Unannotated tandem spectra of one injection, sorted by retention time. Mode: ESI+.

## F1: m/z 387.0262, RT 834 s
mz | Intensity (%)
:-: | :-:
166.0287 | 1
172.1151 | 11
173.1243 | 2
181.9306 | 1
201.9395 | 7
211.9376 | 4
213.0111 | 1
215.9534 | 2
217.9540 | 2
258.1117 | 1
294.3189 | 5
295.0081 | 1
318.2530 | 2
320.2919 | 2
385.2041 | 2
385.2917 | 100

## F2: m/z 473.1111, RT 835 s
mz | Intensity (%)
:-: | :-:
172.1161 | 50
173.1182 | 5
174.1135 | 3
215.0630 | 2
268.0219 | 2
271.0471 | 2
286.0317 | 2
288.0225 | 3
299.0392 | 2
470.3874 | 2
471.1044 | 100
471.2236 | 4
471.2823 | 3
471.3659 | 9
471.4231 | 3

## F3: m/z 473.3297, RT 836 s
mz | Intensity (%)
:-: | :-:
172.1158 | 100
173.1203 | 18
174.1117 | 7
174.1383 | 2
204.0886 | 2
268.0114 | 2
286.0356 | 2
286.0557 | 3
288.0338 | 2
471.0963 | 5
471.3054 | 3
471.3613 | 7

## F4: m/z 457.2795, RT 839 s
mz | Intensity (%)
:-: | :-:
291.2342 | 4
313.1332 | 4
320.2480 | 7
329.0953 | 4
331.1171 | 4
370.2048 | 4
395.3313 | 4
455.3289 | 9
457.2734 | 100

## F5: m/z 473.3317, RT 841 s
mz | Intensity (%)
:-: | :-:
163.1213 | 2
172.1164 | 100
172.2141 | 2
173.1176 | 15
174.1129 | 9
194.8966 | 2
208.0871 | 2
208.9981 | 2
221.0120 | 2
268.0166 | 2
270.0233 | 3
324.0740 | 2
347.0851 | 2
361.1498 | 2
408.3424 | 2
471.1098 | 6
471.3571 | 11
471.4086 | 3

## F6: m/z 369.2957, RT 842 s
mz | Intensity (%)
:-: | :-:
158.0978 | 7
183.1193 | 8
212.1479 | 5
267.2592 | 5
283.2631 | 5
324.3241 | 100
325.3283 | 19
326.3324 | 7

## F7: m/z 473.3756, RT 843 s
mz | Intensity (%)
:-: | :-:
172.1167 | 100
173.1169 | 14
174.1131 | 7
175.1138 | 3
268.0224 | 4
286.0331 | 6
287.0233 | 2
288.0354 | 3
471.1037 | 4
471.3305 | 6
471.3599 | 7
471.4023 | 5

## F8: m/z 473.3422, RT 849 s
mz | Intensity (%)
:-: | :-:
165.0889 | 1
170.0977 | 1
172.1162 | 35
173.1194 | 4
174.1092 | 2
196.0943 | 2
250.1790 | 1
270.0179 | 1
286.0365 | 1
289.0692 | 1
309.2344 | 1
334.2514 | 1
423.3508 | 1
459.1705 | 1
471.1099 | 2
471.3607 | 4
471.4167 | 1
473.3418 | 100

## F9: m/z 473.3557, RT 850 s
mz | Intensity (%)
:-: | :-:
161.0159 | 2
164.0139 | 2
172.1153 | 100
173.1204 | 9
174.1140 | 5
182.0802 | 2
247.9272 | 2
270.0202 | 3
278.1692 | 3
286.0347 | 5
300.0466 | 3
302.0380 | 2
321.2995 | 2
336.2465 | 3
407.2903 | 3
471.0960 | 10
471.2754 | 3
471.3656 | 11

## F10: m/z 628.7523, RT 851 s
mz | Intensity (%)
:-: | :-:
313.2130 | 7
420.2305 | 5
625.3956 | 19
625.4653 | 5
626.3942 | 100
626.5236 | 8
628.7567 | 54

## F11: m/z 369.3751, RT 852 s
mz | Intensity (%)
:-: | :-:
212.1383 | 8
212.2378 | 5
324.3224 | 100
324.3778 | 12
325.3276 | 24
346.0725 | 6

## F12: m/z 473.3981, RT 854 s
mz | Intensity (%)
:-: | :-:
172.1162 | 100
173.1199 | 24
174.1140 | 9
286.0384 | 5
471.0988 | 3
471.1316 | 3
471.3512 | 8

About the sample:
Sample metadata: extract: acetonitrile; medium: 10% cheese curd agar; method: Bruker compact qTOF, 90% methanol; run type: medium control
Data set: 20200311 Pseudomonas psychrophila sp JB418 MS2
Keywords: Pseudomonas psychrophila
